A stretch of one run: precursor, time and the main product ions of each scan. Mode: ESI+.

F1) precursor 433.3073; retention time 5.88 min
[83.0826 4285],[113.0546 4285],[194.9933 4405],[197.0103 7737],[198.9889 9167],[213.0112 3453],[214.9843 6429],[229.0003 9999],[234.0048 3570],[248.0125 3094],[265.0716 3929],[267.0819 9167],[274.1714 5120],[281.1057 6664],[301.0919 5476],[418.3420 3094],[419.7986 4285],[431.4498 3691]

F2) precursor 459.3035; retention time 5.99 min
[151.0238 1020],[151.0578 1088],[207.0757 1055],[235.0520 2722],[291.1182 2688],[325.0183 952],[330.8241 1122],[347.1769 9999],[348.1923 1157],[355.0807 1122],[403.2417 7485],[404.2486 2414],[416.3711 986],[426.2465 952],[455.9498 1157],[457.3605 1769],[457.4475 1055],[459.3055 7040]

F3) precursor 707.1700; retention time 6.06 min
[223.0611 980],[225.0627 314],[286.0122 482],[299.0662 590],[300.0732 244],[301.0659 238],[356.0765 471],[357.0766 477],[358.0646 244],[365.1379 384],[371.0804 309],[372.1028 271],[373.1020 720],[374.0978 265],[432.0873 244],[446.1184 260],[447.1213 742],[707.1708 9999]

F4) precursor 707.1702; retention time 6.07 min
[223.0630 365],[225.0424 380],[285.0147 184],[299.0807 546],[300.0745 267],[337.0995 271],[355.0652 245],[356.0661 350],[357.0729 508],[365.1373 576],[372.1083 474],[373.0996 749],[374.0980 399],[431.0896 297],[445.1305 485],[446.1175 297],[447.1169 433],[707.1688 9999]

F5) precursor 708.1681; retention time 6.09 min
[79.0589 482],[115.0700 532],[227.0328 532],[232.9795 499],[284.8332 516],[299.0860 549],[337.1049 1148],[357.0581 749],[365.1372 4209],[373.1166 482],[430.0849 599],[445.1207 466],[447.1368 466],[506.1234 482],[540.0319 466],[566.6015 599],[655.0043 482],[708.1655 9999]

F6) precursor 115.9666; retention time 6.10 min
[74.9322 7412],[75.9461 1167],[92.9423 9999],[99.0320 1116],[102.9382 1523]

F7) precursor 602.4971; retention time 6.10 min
[164.9885 4514],[166.9811 4193],[180.0168 3710],[194.9913 6934],[213.0041 9999],[229.0010 8385],[236.8958 4676],[249.0756 6289],[264.0953 5000],[265.0771 4514],[267.0936 9189],[282.1123 4514],[299.0799 6610],[351.1982 7900],[365.1427 4838],[504.6777 4031],[533.6677 4676],[597.5700 3869]

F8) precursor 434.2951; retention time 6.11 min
[106.0373 2375],[135.0233 2573],[195.0032 4355],[197.0064 7820],[211.0006 2375],[212.9783 2673],[213.0046 3959],[214.9963 2771],[229.0034 9999],[233.0012 3069],[236.9881 2475],[267.0892 7918],[281.1054 4555],[283.0867 2771],[284.0894 3959],[353.1979 2573],[388.7762 4355],[432.3898 3563]

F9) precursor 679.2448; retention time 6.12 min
[116.0791 512],[136.0601 417],[170.9681 474],[203.0545 512],[229.0445 436],[230.0118 588],[262.1890 531],[293.8840 436],[317.0254 493],[337.1028 4970],[365.1369 9999],[366.1364 2712],[425.0016 588],[426.2903 474],[576.6269 531],[622.0313 474],[627.0450 493],[649.9555 455]

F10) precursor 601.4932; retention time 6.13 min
[151.0298 536],[179.0005 813],[194.9937 450],[198.9880 502],[200.9892 415],[213.0440 692],[214.9813 1072],[228.9967 1609],[229.9969 1003],[247.0177 450],[266.0523 623],[267.0856 848],[269.0913 450],[281.1097 1852],[283.0756 554],[327.0018 571],[327.0984 450],[601.4847 9999]

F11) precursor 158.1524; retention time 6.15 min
[90.9771 863],[115.9672 1190],[118.9735 476],[133.9740 1666],[149.9464 804],[158.1507 9999]

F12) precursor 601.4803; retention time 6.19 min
[147.0450 463],[147.1130 538],[171.0082 508],[195.0043 463],[197.0176 658],[210.9905 418],[213.0128 1151],[214.9807 882],[215.0360 508],[236.0196 538],[267.0821 972],[281.1045 956],[282.1145 568],[283.0823 448],[323.1269 418],[337.1105 493],[599.0471 613],[601.4863 9999]

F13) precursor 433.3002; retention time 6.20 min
[169.0880 888],[173.0126 677],[197.0103 1892],[198.9884 841],[213.0022 1332],[214.9879 1215],[228.9780 631],[229.0038 3037],[230.0025 1659],[281.1088 2593],[283.0782 795],[310.0553 654],[322.2199 654],[330.0237 654],[372.2798 818],[409.0075 748],[421.2864 724],[433.2971 9999]

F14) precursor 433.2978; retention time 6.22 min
[149.0199 1122],[178.9961 1250],[196.9748 1025],[197.0102 1891],[198.9876 961],[208.9190 961],[210.9837 1859],[213.0002 2243],[214.1381 994],[214.9901 2179],[227.2519 994],[229.0037 2084],[239.9948 1346],[268.0947 994],[281.1000 1891],[283.0839 1731],[297.0942 1282],[433.3040 9999]

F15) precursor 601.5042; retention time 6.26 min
[179.0020 7477],[179.9988 2695],[181.0007 4348],[197.0080 3738],[198.1135 2783],[211.0131 2521],[213.0081 8520],[214.9894 5130],[228.9980 9999],[230.0155 2783],[231.0054 2868],[232.9930 3305],[267.0878 2783],[281.1094 5215],[283.0832 3305],[517.3900 2608],[548.2594 3217],[583.6965 2521]

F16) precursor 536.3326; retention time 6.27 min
[282.2816 9999],[283.2799 1920],[299.3050 3752],[309.1111 1089],[319.8008 2148],[365.1696 4211],[381.8035 2120],[382.7968 1203],[421.2263 1433],[426.7996 2578],[444.8061 1031],[471.7954 1318],[477.2955 1776],[478.3009 1203],[487.8177 2435],[489.8071 5786],[490.8009 1376],[507.8190 1661]

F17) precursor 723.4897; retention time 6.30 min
[133.0997 313],[164.0290 324],[177.1201 346],[383.1402 411],[437.2640 324],[495.2734 1243],[551.3262 1556],[551.4191 335],[552.3129 1481],[607.3897 2595],[608.3929 562],[609.4102 659],[663.4501 9999],[664.4531 4528],[665.4669 627],[681.9799 389],[685.4346 2130],[686.4414 1416]

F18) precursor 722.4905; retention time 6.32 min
[439.1983 581],[495.2648 1805],[496.2633 336],[551.3278 2973],[552.3353 1322],[607.3938 2800],[608.3956 2225],[663.3719 469],[663.4532 9999],[664.4598 4038],[665.4595 1322],[666.4739 378],[685.4415 1357],[686.4464 434]

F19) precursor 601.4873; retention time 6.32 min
[98.9788 402],[194.9872 1061],[195.0191 459],[195.9957 473],[197.0097 660],[198.0078 545],[198.9854 1277],[213.0044 846],[214.9845 588],[215.0092 732],[228.9963 603],[247.0112 646],[248.0165 789],[264.1062 459],[283.0848 674],[297.0965 531],[599.4527 445],[601.4874 9999]

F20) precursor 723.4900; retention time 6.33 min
[383.1376 713],[439.2035 1400],[440.2082 359],[495.2688 2602],[496.2703 803],[551.3304 3901],[552.3369 1284],[607.3900 5019],[608.3959 2195],[609.3984 377],[663.4549 9999],[664.4587 5361],[665.4689 925],[666.4611 328],[685.4356 3850],[686.4396 1341]

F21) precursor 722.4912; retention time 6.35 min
[383.1421 737],[439.2044 1240],[495.2676 2549],[496.2698 655],[551.3290 2304],[552.3297 1461],[607.3913 4270],[608.3942 2086],[663.4555 9999],[664.4572 5185],[665.4562 1509],[685.4386 2252],[686.4324 384]

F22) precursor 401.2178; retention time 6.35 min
[137.9656 895],[163.0790 835],[164.0775 955],[284.1835 1045],[325.1570 985],[338.9894 955],[346.9964 925],[347.9893 1313],[352.6788 9999],[353.1728 2925],[353.6725 4118],[354.1837 2059],[357.9940 865],[360.1910 1343],[378.0007 2954],[390.0146 895],[390.7137 1134],[399.3082 2030]

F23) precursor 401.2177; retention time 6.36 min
[115.9617 1120],[278.0924 1053],[347.9858 1120],[352.6790 9999],[353.1777 2174],[353.6800 5014],[354.1790 2040],[360.1980 1137],[360.6978 1271],[361.6965 803],[367.9988 2827],[377.0052 1153],[378.0021 3227],[379.0013 2374],[379.9987 786],[387.0131 1639],[389.7101 3210],[399.3109 1153]

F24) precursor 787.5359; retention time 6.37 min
[123.0836 674],[124.0833 5078],[125.0782 4897],[126.0682 1943],[206.1388 674],[348.1574 829],[495.2673 1477],[496.2764 881],[551.3346 2020],[552.3663 881],[607.3745 1891],[622.0147 881],[663.4514 9999],[663.5144 2357],[664.4527 4689],[665.4407 855],[705.9258 699],[787.5246 674]

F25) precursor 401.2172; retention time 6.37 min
[115.9593 1427],[163.0745 1533],[346.9922 1138],[352.6777 9999],[353.1826 5126],[353.6784 2912],[354.1770 2944],[354.6712 1138],[357.9998 1350],[367.9992 1623],[368.9969 1578],[378.0005 4917],[379.0030 2322],[387.0057 2079],[389.7109 2018],[390.7011 1032],[391.2096 956],[399.3131 1654]

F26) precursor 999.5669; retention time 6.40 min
[337.1035 9999],[338.1102 1409],[339.1098 521],[371.1051 349],[685.4298 1169],[685.4774 325],[686.4363 674],[687.4521 318]

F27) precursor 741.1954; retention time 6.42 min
[221.0832 1297],[225.0414 1688],[239.0957 3728],[281.0484 1756],[299.0610 9999],[300.0581 2282],[301.0580 1620],[355.0703 2741],[359.0295 4585],[361.0289 1268],[415.0321 2585],[429.0863 4487],[430.0929 1649],[431.0890 1473],[433.2962 4194],[503.1075 7211],[504.1048 2761],[505.1076 1874]

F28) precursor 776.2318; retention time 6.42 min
[223.0625 3752],[224.0629 1748],[297.0772 3137],[299.0585 3779],[355.0711 6347],[356.0723 4062],[357.0666 2751],[359.0294 2031],[371.1031 9999],[372.1022 7992],[373.1029 1980],[429.0933 3239],[445.1171 2571],[446.1163 2390],[447.1151 2673],[503.1030 2339],[663.4526 2390],[664.4666 1953]

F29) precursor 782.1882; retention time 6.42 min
[223.0541 777],[263.0125 876],[286.0068 816],[298.0837 837],[299.0617 996],[301.0601 1812],[355.0710 1414],[357.0680 2170],[371.1220 796],[372.1048 1195],[375.0782 1095],[431.0821 757],[445.1194 777],[448.1188 1315],[551.3367 1155],[608.3956 1354],[663.4566 1912],[782.1846 9999]

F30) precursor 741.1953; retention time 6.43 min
[167.0518 1642],[239.0922 2783],[281.0511 1489],[299.0609 9999],[300.0627 1695],[301.0605 2110],[355.0673 2844],[359.0305 3337],[360.0278 1006],[415.0410 2563],[429.0884 3794],[430.0887 1605],[431.0865 1391],[433.2990 2722],[434.2961 1391],[503.1087 6430],[504.1115 2978],[505.1066 2098]

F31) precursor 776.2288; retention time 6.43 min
[223.0623 2171],[227.0398 1766],[281.0510 1409],[297.0790 1504],[299.0606 6825],[300.0658 1599],[355.0707 7734],[356.0750 3484],[359.0314 2196],[360.0362 2171],[361.0205 1360],[371.1037 9999],[372.1037 5419],[373.0874 2363],[429.0957 2386],[445.1204 3723],[446.1197 2817],[503.1100 1409]

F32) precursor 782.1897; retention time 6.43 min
[87.0428 845],[124.0819 1448],[223.0636 2583],[300.0612 1207],[355.0746 1135],[371.1013 1907],[372.0984 1738],[373.0975 1569],[416.0436 990],[417.0355 942],[429.0892 1183],[447.1197 1425],[495.2707 821],[505.1085 1135],[550.9341 845],[663.4461 917],[664.4464 1400],[782.1873 9999]

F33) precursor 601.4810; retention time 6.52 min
[124.0902 385],[196.9936 478],[197.0127 828],[198.9871 864],[210.9870 362],[212.9998 770],[214.9813 1027],[224.0683 432],[229.0064 723],[232.9778 467],[247.0149 385],[263.1045 443],[281.1034 1786],[283.0814 385],[311.0086 350],[451.2929 478],[519.3832 455],[601.4871 9999]

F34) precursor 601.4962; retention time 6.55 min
[198.9923 3813],[210.9903 3389],[213.0066 9999],[214.9770 2965],[228.9981 6862],[230.0011 3134],[232.9933 3134],[247.0059 4236],[267.0927 3389],[281.1027 5507],[315.1055 2796],[337.0991 2965],[365.1393 2796],[449.2878 3473],[469.2857 3389],[553.4468 2881],[598.4431 2881],[599.5516 3389]

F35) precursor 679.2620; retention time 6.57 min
[243.2107 437],[249.1157 347],[303.0607 362],[331.1428 362],[337.1037 5356],[337.1529 392],[338.1091 1161],[365.1358 9999],[366.1396 2021],[367.1490 663],[525.3054 392],[566.6716 467],[567.9741 362],[571.6534 453],[602.8545 588],[613.0409 437],[663.4421 392],[677.4091 633]

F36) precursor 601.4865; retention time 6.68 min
[133.9682 388],[168.0220 460],[179.0010 748],[180.9801 648],[196.9757 676],[197.0106 1999],[198.9861 705],[212.9553 431],[213.0059 1323],[214.0168 503],[214.9852 863],[220.0065 403],[229.0014 1251],[232.9934 691],[268.0895 503],[281.1058 590],[297.0800 590],[601.4843 9999]

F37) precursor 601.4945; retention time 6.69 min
[179.0044 4094],[197.0141 3678],[198.9920 2745],[210.9910 6060],[213.0081 3057],[214.0097 4042],[214.9847 2851],[215.0003 2590],[228.9990 9999],[231.0075 2954],[247.0103 2021],[267.0945 3781],[268.0957 3574],[281.1065 3212],[283.0890 2538],[284.0891 2796],[436.2718 2435],[519.3766 2954]

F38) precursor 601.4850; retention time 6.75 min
[180.9825 322],[194.9930 509],[195.9941 436],[196.9755 426],[197.0109 893],[198.0092 519],[199.0099 405],[199.9631 436],[210.9841 550],[213.0050 2274],[214.9825 519],[228.9984 924],[281.1104 799],[282.1016 405],[283.2852 353],[291.9471 374],[580.5695 343],[601.4882 9999]

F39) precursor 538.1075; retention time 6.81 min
[209.0111 1433],[223.0623 9999],[224.0644 2209],[225.0436 2954],[282.2770 4895],[282.8072 1553],[299.3064 3610],[318.7943 1940],[336.8011 1522],[354.8111 1761],[363.7856 1612],[381.7974 6625],[426.7971 3493],[444.8065 2059],[471.7974 2776],[489.8068 9818],[490.8038 2328],[507.8135 3403]

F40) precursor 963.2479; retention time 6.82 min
[167.0521 1271],[225.0408 2347],[239.0930 5444],[240.0921 1213],[295.1009 1155],[299.0618 9428],[300.0620 2534],[355.0709 6879],[356.0703 2441],[359.0287 3379],[360.0239 1442],[373.0833 1171],[429.0881 9999],[430.0910 4492],[431.0888 2467],[503.1077 9345],[504.1079 3940],[505.1063 3093]

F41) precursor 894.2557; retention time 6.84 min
[223.0650 3557],[225.0420 2215],[299.0578 4343],[300.0580 2012],[355.0699 9735],[356.0724 4082],[357.0704 2856],[359.0282 3149],[371.0982 9999],[372.1046 3149],[373.0823 3003],[415.0314 2012],[429.0915 3906],[430.0898 2654],[445.1234 6850],[447.1211 2390],[503.1037 4199],[504.1146 2333]

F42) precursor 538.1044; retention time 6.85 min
[207.0224 1023],[223.0642 9999],[224.0614 1598],[225.0405 5761],[226.0441 951],[227.0211 915],[282.2783 2459],[299.0566 1418],[299.3050 1579],[300.3073 1095],[336.8009 1257],[355.0713 1113],[381.8020 1633],[426.7979 2495],[471.7959 1311],[489.8074 9711],[490.7975 951],[507.8148 1526]

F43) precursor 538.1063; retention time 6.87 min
[223.0626 9999],[224.0641 1161],[225.0443 3708],[281.2972 1554],[282.2797 1236],[283.2867 824],[299.0687 936],[299.3060 3332],[336.8023 1311],[355.0651 1311],[371.0141 936],[381.7999 3332],[408.7827 1385],[426.7964 2116],[471.8012 1367],[489.8055 6855],[490.8141 1180],[507.8201 1217]

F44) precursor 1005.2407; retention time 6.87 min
[223.0638 1603],[269.9784 1250],[355.0703 3186],[356.0635 1937],[357.0687 2708],[358.0652 1395],[371.1055 3374],[372.1147 1478],[373.1006 3206],[374.0957 2145],[430.0907 1624],[431.0874 2791],[446.1212 2229],[447.1251 3144],[448.1161 1583],[504.1178 1208],[1003.2347 9188],[1005.2411 9999]

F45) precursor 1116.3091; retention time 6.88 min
[355.0710 9813],[356.0600 2486],[357.0691 2434],[359.0269 4555],[371.0992 9999],[372.1058 4006],[429.0890 6752],[445.1171 9999],[446.1194 4345],[447.1165 2381],[503.1040 3298],[504.1120 2356],[519.1357 2173],[1037.2728 3742],[1038.2733 3142],[1039.2631 3769],[1097.2926 2225],[1099.2942 2146]

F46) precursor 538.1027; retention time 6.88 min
[147.0581 1017],[223.0607 9999],[224.0612 2317],[225.0419 5698],[226.0341 1466],[281.2932 2198],[282.2795 4917],[318.7999 1017],[355.0728 1938],[381.8033 2812],[408.7821 1182],[426.7959 4609],[445.1190 1205],[453.7863 1537],[471.7943 2104],[489.8065 8417],[490.7985 1064],[507.8201 1678]

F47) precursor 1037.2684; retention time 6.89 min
[223.0650 1278],[239.0950 6503],[281.0495 1489],[295.1042 1507],[299.0616 7309],[300.0662 2391],[355.0696 9999],[356.0703 3794],[357.0683 2517],[359.0304 3928],[371.1012 6357],[373.0923 2219],[415.0375 1576],[429.0898 6850],[430.0927 1470],[445.1201 3554],[503.1052 5444],[504.1099 2199]

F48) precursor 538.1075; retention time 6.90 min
[223.0622 9999],[225.0391 4087],[229.1467 903],[282.2811 2009],[299.3026 1715],[300.3132 925],[336.8049 2257],[381.8018 4514],[382.8000 1128],[408.7861 1083],[426.7983 1083],[471.7931 2732],[489.8057 7651],[489.8608 993],[491.8242 1286],[507.8044 1422],[512.8325 925],[517.5385 925]

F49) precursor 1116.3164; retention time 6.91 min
[225.0415 2250],[239.0954 2827],[240.0965 1609],[297.0811 1937],[299.0611 3921],[355.0721 9999],[356.0732 3891],[357.0681 3391],[359.0287 2812],[371.0987 7045],[372.1042 3686],[373.0973 2281],[429.0891 7031],[430.0945 3625],[445.1219 7514],[446.1167 2624],[503.1066 2438],[1037.2745 1516]

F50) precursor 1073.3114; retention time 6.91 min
[223.0645 1152],[281.0537 2101],[299.0597 5776],[355.0712 9999],[356.0754 4807],[357.0597 1413],[359.0311 4887],[360.0271 1232],[371.1027 8788],[372.1022 2181],[373.0847 2060],[429.0844 3435],[430.0950 1070],[445.1216 6059],[446.1150 2101],[519.1328 1293],[521.1288 1030],[1073.3171 2323]

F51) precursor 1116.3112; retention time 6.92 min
[299.0602 4025],[355.0694 6752],[356.0703 3662],[359.0292 3266],[371.1019 9999],[372.1012 3693],[373.0989 2330],[429.0888 5410],[430.0911 1966],[445.1201 7167],[446.1227 2842],[447.1170 1946],[503.1066 3872],[504.1090 1727],[519.1349 1612],[1037.2710 2561],[1038.2748 2175],[1039.2753 1914]

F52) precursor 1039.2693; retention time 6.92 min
[225.0428 2556],[239.0949 4799],[295.1051 1306],[299.0613 6581],[300.0628 2049],[355.0694 9999],[356.0707 4841],[357.0651 1902],[359.0276 3413],[369.1205 1322],[371.0994 2939],[415.0347 1501],[429.0881 6718],[430.0905 2873],[431.0931 1999],[445.1202 1665],[503.1075 3542],[504.1098 1714]

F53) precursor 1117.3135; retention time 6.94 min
[239.0943 2237],[299.0610 4589],[355.0709 9052],[356.0736 1966],[357.0696 1946],[359.0287 4526],[371.1002 9999],[372.1023 2654],[373.1010 2737],[429.0894 4848],[430.0960 2477],[445.1175 6347],[446.1226 2081],[447.1169 1654],[503.1059 3081],[504.1104 1957],[505.1077 1893],[1038.2717 2507]

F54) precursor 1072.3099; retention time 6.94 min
[239.0938 1723],[285.0085 2086],[299.0614 3808],[300.0617 1950],[341.0219 1565],[355.0674 8549],[356.0720 2109],[357.0691 1520],[359.0286 2472],[360.0288 2041],[371.1024 9999],[372.1024 4919],[373.0866 2290],[429.0882 5034],[445.1205 6962],[446.1199 1632],[503.1102 2788],[1072.3016 2380]

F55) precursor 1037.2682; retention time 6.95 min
[149.0422 1016],[225.0366 1697],[239.0952 5722],[240.0949 1620],[281.0479 1236],[295.1040 1677],[299.0590 6596],[301.0621 1400],[355.0684 9999],[356.0730 2512],[359.0299 3730],[415.0368 1485],[429.0895 5722],[430.0903 1878],[503.1081 2829],[504.1117 1544],[505.1107 1141],[578.1340 1112]

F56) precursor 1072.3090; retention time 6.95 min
[284.9992 1452],[297.0763 1263],[299.0596 3830],[355.0699 9999],[356.0667 3369],[357.0691 2042],[359.0260 1684],[361.0206 1432],[371.0997 9662],[372.0977 1747],[373.0764 1705],[429.0919 2252],[430.0891 2190],[431.0801 1327],[445.1191 7367],[446.1201 1621],[504.1118 2021],[519.1445 1263]

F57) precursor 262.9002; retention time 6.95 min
[210.8850 309],[223.0627 320],[228.9025 309],[233.9023 757],[234.8949 363],[235.8979 587],[261.0958 502],[261.1317 9999]

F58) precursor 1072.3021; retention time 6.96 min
[225.0384 1160],[299.0609 1604],[300.0612 1046],[341.0208 1089],[355.0703 4914],[356.0709 2135],[359.0272 1977],[371.1025 9999],[372.1019 3051],[373.1039 1833],[429.0927 2120],[430.0958 1590],[431.0981 1074],[445.1225 3181],[446.1201 1332],[447.1110 1131],[504.1034 1175],[1072.2888 1332]

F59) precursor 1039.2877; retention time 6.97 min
[167.0516 1099],[225.0409 1731],[239.0947 4843],[299.0624 3930],[300.0634 953],[301.0562 1294],[355.0696 9999],[356.0706 4211],[357.0679 2218],[359.0282 1478],[373.0746 1002],[415.0391 1848],[429.0866 3969],[430.0898 1556],[503.1095 3415],[504.1063 1780],[505.0976 992],[577.1250 1265]

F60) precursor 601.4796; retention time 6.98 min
[180.9761 460],[195.0006 1061],[196.9824 328],[197.0115 744],[198.9895 471],[214.0076 317],[223.0566 361],[228.9993 1258],[247.0101 635],[267.0842 591],[281.1100 1028],[297.1052 547],[300.0878 306],[301.0493 306],[353.2221 317],[435.2896 394],[598.5073 569],[601.4877 9999]

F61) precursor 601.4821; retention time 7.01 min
[178.9993 575],[194.9929 411],[195.9908 554],[196.9843 493],[197.0120 647],[198.9887 677],[213.0045 1385],[214.0080 339],[215.9848 349],[229.0037 1366],[267.0865 760],[281.1111 780],[282.1167 585],[283.0853 842],[283.1113 421],[292.0550 380],[599.5231 503],[601.4865 9999]

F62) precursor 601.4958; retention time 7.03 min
[178.9994 3503],[180.0074 5463],[180.9811 5358],[194.9945 6905],[197.0087 9999],[213.0021 3503],[215.0132 4224],[223.0262 3503],[223.0632 3297],[228.9997 4637],[235.0026 3608],[267.1039 6492],[281.1111 7521],[283.1013 5771],[292.0579 4844],[301.0986 5050],[355.1464 3195],[433.2462 4018]

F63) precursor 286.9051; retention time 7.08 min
[117.9656 1437],[212.8816 1865],[229.9033 1437],[233.9002 2324],[234.9014 3762],[235.8933 4189],[240.8808 1590],[253.9032 2629],[258.8837 1926],[261.8973 4096],[262.8951 6664],[263.8899 9999],[264.8873 3640],[265.8935 2171],[279.9103 3791],[280.9098 2690],[281.8994 6083],[282.9020 1529]

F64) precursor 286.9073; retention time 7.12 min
[150.9534 2267],[233.8979 2863],[234.9030 1647],[235.8947 3388],[238.8776 1337],[241.8710 1384],[244.8894 1456],[245.8815 1384],[251.9133 1861],[252.9140 1265],[253.9056 3244],[258.8834 2052],[261.8961 2934],[263.8883 9999],[264.8996 1789],[271.9152 1193],[279.9105 2411],[281.8995 5156]

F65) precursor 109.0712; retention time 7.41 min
[82.0640 413],[96.0033 568],[98.0019 585],[109.0730 9999]

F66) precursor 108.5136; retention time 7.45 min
[99.5079 6293],[106.0125 4814],[107.0103 5000],[108.5145 9999]

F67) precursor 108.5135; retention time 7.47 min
[87.0017 5712],[96.0053 8568],[97.0038 8285],[100.0090 8568],[106.0093 9999],[107.0094 6855]

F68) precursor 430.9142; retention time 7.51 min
[90.9714 3286],[98.9710 663],[118.0619 635],[158.9629 3591],[178.1103 552],[206.8770 552],[226.9512 9999],[227.9487 663],[267.9855 442],[288.9224 663],[317.1761 773],[346.8210 580],[351.0723 608],[362.9282 801],[400.0074 608]

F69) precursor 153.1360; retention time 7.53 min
[88.9470 534],[115.9626 534],[117.9295 560],[118.9391 534],[125.1073 712],[129.9526 611],[130.9566 712],[133.9709 458],[137.0673 560],[140.9469 611],[143.9652 687],[149.9608 840],[153.1359 9999]

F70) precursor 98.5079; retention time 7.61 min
[77.9920 319],[86.0041 390],[86.9996 9999],[88.0178 826],[90.9443 1074],[96.0045 9066]

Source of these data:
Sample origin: Homo sapiens
MS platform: maXis
Run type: standard
Study: DrugMetabolism
Accession: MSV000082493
